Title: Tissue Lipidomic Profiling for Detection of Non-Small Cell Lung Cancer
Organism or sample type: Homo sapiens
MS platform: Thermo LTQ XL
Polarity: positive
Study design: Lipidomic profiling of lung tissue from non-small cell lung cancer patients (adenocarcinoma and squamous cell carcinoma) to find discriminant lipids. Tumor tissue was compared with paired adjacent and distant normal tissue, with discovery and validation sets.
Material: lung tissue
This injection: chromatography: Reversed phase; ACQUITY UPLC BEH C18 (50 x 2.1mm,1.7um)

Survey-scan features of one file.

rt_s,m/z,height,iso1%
280,846.599,2.6e6,-
280,852.550,2.2e6,69
280,773.552,1.0e6,-
280,820.515,8.1e5,-
280,701.058,8.0e5,-
281,824.548,1.9e6,-
281,739.545,1.4e6,-
281,736.489,1.3e6,-
281,784.583,1.2e6,-
282,779.518,4.1e6,-
282,776.518,3.3e6,44
282,701.610,2.4e6,-
282,792.551,1.4e6,-
282,175.387,1.4e6,-
282,702.068,9.7e5,-
282,175.638,6.3e5,-
282,188.632,6.1e5,-
282,742.481,5.8e5,-
282,813.586,5.8e5,-
282,104.115,4.8e5,-
283,745.501,3.9e6,-
283,814.594,1.9e6,33
283,888.621,8.3e5,-
284,812.519,4.2e6,-
284,726.505,3.3e6,-
284,845.673,2.3e6,45
284,758.496,1.9e6,-
284,698.555,1.1e6,-
284,754.466,1.0e6,-
285,883.532,7.1e6,55
285,622.481,7.6e5,-
285,207.639,5.5e5,-
285,184.069,4.5e5,-
287,860.608,2.3e6,47
287,337.265,1.2e6,-
287,761.510,9.4e5,-
287,701.478,7.4e5,-
287,795.563,7.0e5,-
287,727.545,6.7e5,-
287,100.172,5.1e5,-
